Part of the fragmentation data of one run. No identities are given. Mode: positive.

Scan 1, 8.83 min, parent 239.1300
vs, above 70% of base peak: m/z 163.0747
m, 10-30%: m/z 105.0286 99.0795 117.0777 195.1765 149.0990 191.0936 163.0369
w, below 10%: m/z 212.2064 124.9520

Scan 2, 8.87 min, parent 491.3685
vs, above 70% of base peak: m/z 491.3667
s, 30-70%: m/z 213.1470
m, 10-30%: m/z 323.2716 293.2115 359.2986 233.1409 248.0740 210.1490 93.0746 199.0975 95.0594 207.0907 232.1731 214.0656 489.3983 89.0657 380.3173 153.0526 394.3420 268.1959 488.2326
w, below 10%: m/z 173.0751

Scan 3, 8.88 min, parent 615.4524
vs, above 70% of base peak: m/z 615.4593
s, 30-70%: m/z 613.4415
m, 10-30%: m/z 333.2014 277.2111 335.2567 235.1659 600.4548 336.2522 242.2113 321.2948 331.1956 612.4442 280.2720 321.2561
w, below 10%: m/z 179.1468 295.2524 226.1432 195.1204 299.0645 263.2332 301.2222 371.1069

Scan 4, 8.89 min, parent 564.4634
vs, above 70% of base peak: m/z 564.4654
s, 30-70%: m/z 279.2305 308.2189 561.4042 290.2162 562.4080
m, 10-30%: m/z 189.1117 285.1806 195.1239 308.1765 125.0901 279.2584 272.1939 326.2398 178.1497 280.1899 138.1249 390.3446 143.1045 159.1034 169.0730 213.1271

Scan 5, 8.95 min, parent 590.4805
vs, above 70% of base peak: m/z 590.4736
s, 30-70%: m/z 308.2201 290.2101
m, 10-30%: m/z 211.1255 588.4667 309.2195 306.2115 337.2670 323.3015 297.2780 291.2120 295.2635 326.2476 323.2719 193.1016 283.2682 307.2084
w, below 10%: m/z 269.2203 339.2990 280.2260 293.2207 179.1335

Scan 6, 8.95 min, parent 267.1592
vs, above 70% of base peak: m/z 223.2015 249.1503 185.0818
s, 30-70%: m/z 231.1628 207.0613 223.1632

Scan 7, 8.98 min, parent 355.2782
vs, above 70% of base peak: m/z 355.2780
m, 10-30%: m/z 279.2338 242.1352 231.2017 247.2201 156.1295
w, below 10%: m/z 299.2685 163.0577 257.1939 328.9443

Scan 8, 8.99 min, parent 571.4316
vs, above 70% of base peak: m/z 571.4300
m, 10-30%: m/z 317.2104 259.1953
w, below 10%: m/z 318.2078 254.1230 318.2389 261.1064 135.1062 193.1130 290.2303 211.1792 338.3212 227.1175 291.1993 337.2821 545.4567 341.1000 215.1071 299.1862 568.5157 319.2339 553.3915

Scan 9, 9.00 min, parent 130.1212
vs, above 70% of base peak: m/z 130.1267
m, 10-30%: m/z 130.1579 130.0914 130.0548

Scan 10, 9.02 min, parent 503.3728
vs, above 70% of base peak: m/z 359.2948 501.3978
m, 10-30%: m/z 360.2883 501.3502 167.0748
w, below 10%: m/z 240.1796 331.2246 188.0967 125.1187 305.1985 449.1414 277.1866 331.2707 395.1458 247.1606 202.0463 226.1852 361.2972 147.1073 359.1964 168.0183 261.1052

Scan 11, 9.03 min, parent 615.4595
vs, above 70% of base peak: m/z 615.4572
s, 30-70%: m/z 333.1989
m, 10-30%: m/z 323.2896 334.1809 337.2728 334.2016 321.2704 613.4778 227.1704
w, below 10%: m/z 229.1408 335.2505 338.1081 217.1096 338.2790 269.1565 599.5090 215.1219 613.4317 277.2220 290.2375 336.1858 317.2032

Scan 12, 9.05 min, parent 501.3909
vs, above 70% of base peak: m/z 501.3847
s, 30-70%: m/z 359.2882
m, 10-30%: m/z 143.1120 189.0871 257.1779 263.0405
w, below 10%: m/z 178.1180 183.1015 360.2992 261.0409 172.1793 337.3246 342.3197 302.2623 261.1061 274.1628 302.2213 163.1233 485.4161 487.3341 177.1708 217.1081

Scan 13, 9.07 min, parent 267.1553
vs, above 70% of base peak: m/z 155.0972
s, 30-70%: m/z 209.1208 152.1212 265.2031 251.1476 251.1815
m, 10-30%: m/z 251.2108

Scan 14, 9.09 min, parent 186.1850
vs, above 70% of base peak: m/z 186.1833
m, 10-30%: m/z 116.1109

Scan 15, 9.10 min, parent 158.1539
vs, above 70% of base peak: m/z 158.1556
m, 10-30%: m/z 141.0761

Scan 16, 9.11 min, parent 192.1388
vs, above 70% of base peak: m/z 192.1420
m, 10-30%: m/z 105.0693 122.0975 123.1002 122.0741

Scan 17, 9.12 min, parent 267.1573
vs, above 70% of base peak: m/z 267.1558
m, 10-30%: m/z 179.1429 125.0961 155.1089 215.1709 181.1150 251.2067
w, below 10%: m/z 265.1559 223.2225 250.1573 249.1829

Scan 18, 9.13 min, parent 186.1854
vs, above 70% of base peak: m/z 186.1867
m, 10-30%: m/z 116.1052
w, below 10%: m/z 98.0662 179.9855 141.0665 77.0793

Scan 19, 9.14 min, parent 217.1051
vs, above 70% of base peak: m/z 217.1119
s, 30-70%: m/z 217.0779
m, 10-30%: m/z 216.2046
w, below 10%: m/z 216.1836

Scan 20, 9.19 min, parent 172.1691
vs, above 70% of base peak: m/z 172.1710
w, below 10%: m/z 170.0976

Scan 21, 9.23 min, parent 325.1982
vs, above 70% of base peak: m/z 325.1933
m, 10-30%: m/z 269.1551
w, below 10%: m/z 179.1013 194.0560 307.2568 234.9033 323.1424 169.1280 225.1775 323.2411 323.3023 297.1765 308.1921 251.2101 270.0757 309.2306 269.1315 318.9279 304.8819

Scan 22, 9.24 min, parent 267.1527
vs, above 70% of base peak: m/z 249.1489 141.0636
s, 30-70%: m/z 139.1173 215.1473 249.2052 265.2587
m, 10-30%: m/z 221.8882

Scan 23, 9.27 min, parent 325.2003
vs, above 70% of base peak: m/z 325.2002
m, 10-30%: m/z 323.1837 293.1700 273.2057
w, below 10%: m/z 261.9077 139.1066 283.2667 323.1540 223.1199 173.1299 323.2990 273.1775 323.2561 308.1987 101.8697

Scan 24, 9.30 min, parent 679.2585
vs, above 70% of base peak: m/z 365.1392
s, 30-70%: m/z 337.0996
m, 10-30%: m/z 366.1376 676.5140
w, below 10%: m/z 339.1113 675.5184 338.0981 101.0720 336.9424 399.2612 677.3733 677.4787 313.2794 336.9838 400.3096 266.2280 339.2408 178.1089 243.1037 334.2223 289.1457 234.1043

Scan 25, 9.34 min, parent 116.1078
vs, above 70% of base peak: m/z 116.1109
w, below 10%: m/z 86.9717

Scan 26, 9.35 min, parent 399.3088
vs, above 70% of base peak: m/z 397.3379 253.2006
s, 30-70%: m/z 315.3307 337.1167 361.1643 299.1578 213.0968 245.2328 397.2939 153.1023 163.1077 256.0187 295.2882 327.1444 397.2606

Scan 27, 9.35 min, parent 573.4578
vs, above 70% of base peak: m/z 573.4534
s, 30-70%: m/z 277.2203
m, 10-30%: m/z 317.2056 161.1308 337.1143 189.1017 309.2314 297.2619 366.1523 261.0999 265.2639 272.1808 259.2080 295.2196 308.2187 125.0757 109.1074 279.2262 147.1161 261.2220 177.1398 571.4786

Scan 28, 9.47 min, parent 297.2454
vs, above 70% of base peak: m/z 280.2348 183.1383 279.2290
s, 30-70%: m/z 251.2153 169.1636 251.2304 297.2448 159.1025 209.1214 278.2134
m, 10-30%: m/z 167.1018 279.1787 261.2036 184.1064 181.1161 179.1382 95.0875 153.1192 182.1638 252.2494 154.1049 243.2020

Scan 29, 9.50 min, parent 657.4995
vs, above 70% of base peak: m/z 657.5036
w, below 10%: m/z 655.4708 302.2178 179.0985 95.0833 340.2899 290.1833 233.1332 283.2631 202.1618 356.2145 265.2000 324.2786 262.1625 313.2424 623.4673 623.5813 428.2594 360.2619 183.1709 341.1783 339.2650

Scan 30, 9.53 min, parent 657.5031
vs, above 70% of base peak: m/z 657.4987
s, 30-70%: m/z 655.4839
m, 10-30%: m/z 340.1185 601.4283 376.3056 109.1010 249.1863 277.2107
w, below 10%: m/z 319.2196 557.3668 189.1583 356.2301 173.1512 339.2949 361.2495 444.2543 557.2636 339.1587 602.5595 374.2444 339.1132 411.3676

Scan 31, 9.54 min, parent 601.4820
vs, above 70% of base peak: m/z 601.4832
m, 10-30%: m/z 599.4685 365.1337 319.2180
w, below 10%: m/z 261.1111 193.1678 317.2218 318.2521 321.2862 320.2262 298.2681 281.2360 131.0813 190.1232 363.2563 599.3917 215.1443 337.2729 259.1799 545.5154 582.5425 283.1586

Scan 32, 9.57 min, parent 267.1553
vs, above 70% of base peak: m/z 267.1548
w, below 10%: m/z 219.1333 239.1220 221.1413 195.1004 234.0140

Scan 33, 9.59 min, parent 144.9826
vs, above 70% of base peak: m/z 144.9810 121.9666
m, 10-30%: m/z 122.9645 131.9523 103.9565 132.9733

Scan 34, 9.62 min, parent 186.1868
vs, above 70% of base peak: m/z 186.1841
m, 10-30%: m/z 179.9760
w, below 10%: m/z 181.9266 143.9623 124.0861 132.9713 130.9365

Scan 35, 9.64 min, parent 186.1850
vs, above 70% of base peak: m/z 186.1857
m, 10-30%: m/z 119.9796
w, below 10%: m/z 98.9557 135.9912 181.9735

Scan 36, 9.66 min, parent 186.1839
vs, above 70% of base peak: m/z 186.1828
m, 10-30%: m/z 101.0627 161.9658 88.0816 169.0874 163.9758
w, below 10%: m/z 133.9737

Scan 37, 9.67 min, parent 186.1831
vs, above 70% of base peak: m/z 105.0708 169.1253 116.1092

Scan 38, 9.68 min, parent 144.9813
vs, above 70% of base peak: m/z 121.9645
s, 30-70%: m/z 114.9613

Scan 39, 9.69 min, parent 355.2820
vs, above 70% of base peak: m/z 119.0454 337.2518 337.2793 269.2231 163.1314
s, 30-70%: m/z 276.2265

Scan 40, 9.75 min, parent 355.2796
vs, above 70% of base peak: m/z 222.0191 308.2560 352.9026 173.1145 279.2283 278.2110
s, 30-70%: m/z 285.0878 353.2317 353.2678 222.0486

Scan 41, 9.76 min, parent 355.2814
vs, above 70% of base peak: m/z 355.2841
m, 10-30%: m/z 300.2559 337.2720 95.0852 280.2167 353.2607 279.1782
w, below 10%: m/z 295.2279 339.1491

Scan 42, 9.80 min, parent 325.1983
vs, above 70% of base peak: m/z 325.1961
m, 10-30%: m/z 262.8790 323.1840 190.0076 278.1516 269.1261 307.2562 323.3022
w, below 10%: m/z 274.1994 136.9753 129.0900 227.1799 267.1619 137.1640

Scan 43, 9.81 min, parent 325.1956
vs, above 70% of base peak: m/z 325.1955
m, 10-30%: m/z 307.2533 125.1002 267.1615 205.1545 238.8549 309.2339
w, below 10%: m/z 201.1399 168.9806 279.2214 289.1387 301.9682 323.1732 323.1027 307.9103

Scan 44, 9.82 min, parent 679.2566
vs, above 70% of base peak: m/z 365.1364
s, 30-70%: m/z 337.1070 366.1419
w, below 10%: m/z 337.0531 338.0943 677.5062 154.1744 345.9491 677.5541 367.1487 87.0523 563.4271 339.0759 233.1812 337.1949 486.4266 676.5670

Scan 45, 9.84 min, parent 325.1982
vs, above 70% of base peak: m/z 325.1964
m, 10-30%: m/z 269.0732
w, below 10%: m/z 245.0278 323.1894 195.1802 267.1697 263.8847 269.1346 209.0797 289.2031 307.2779

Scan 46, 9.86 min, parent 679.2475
vs, above 70% of base peak: m/z 365.1349
s, 30-70%: m/z 337.1026
m, 10-30%: m/z 366.1395 338.1085
w, below 10%: m/z 367.1435 366.0818 339.1054

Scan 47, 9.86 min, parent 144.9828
vs, above 70% of base peak: m/z 121.9677 144.9803
m, 10-30%: m/z 106.0102
w, below 10%: m/z 123.8883

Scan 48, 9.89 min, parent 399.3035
vs, above 70% of base peak: m/z 399.3071
w, below 10%: m/z 261.0940 358.2239 299.0596 397.2924 101.0851 295.2235 160.9739 339.1553 337.1087 213.1188 315.1781

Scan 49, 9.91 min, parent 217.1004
vs, above 70% of base peak: m/z 217.1027 217.0843
m, 10-30%: m/z 216.2003 217.1445
w, below 10%: m/z 217.0466

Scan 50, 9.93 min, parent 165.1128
vs, above 70% of base peak: m/z 165.1148
w, below 10%: m/z 101.9397

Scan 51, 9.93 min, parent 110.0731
vs, above 70% of base peak: m/z 110.0697
s, 30-70%: m/z 99.5098

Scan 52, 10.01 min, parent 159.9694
vs, above 70% of base peak: m/z 105.0332
m, 10-30%: m/z 125.9326 109.0983 143.1030 135.9744 113.9669 149.0652 132.9751 114.9793 151.0067 140.9470 147.0357 94.0281 157.0191 118.9625 149.9795 115.0003 117.9407

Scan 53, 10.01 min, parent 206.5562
vs, above 70% of base peak: m/z 105.0331
s, 30-70%: m/z 162.0119
m, 10-30%: m/z 161.9788 106.0367 143.9821 196.9783 189.1194 123.1158 144.0046 143.9518
w, below 10%: m/z 197.0179 203.0625 110.9571 192.0361 87.0395 202.9569 205.0006 128.9654 151.9895 162.1102 150.9906

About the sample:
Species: Homo sapiens
MS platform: maXis
Study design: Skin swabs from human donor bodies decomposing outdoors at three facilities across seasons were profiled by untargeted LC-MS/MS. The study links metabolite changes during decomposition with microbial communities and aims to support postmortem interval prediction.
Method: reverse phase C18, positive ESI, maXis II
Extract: 80% methanol
Material: skin swab
Clinical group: deceased
Treatment: decomposition of donor body outdoors
Dataset: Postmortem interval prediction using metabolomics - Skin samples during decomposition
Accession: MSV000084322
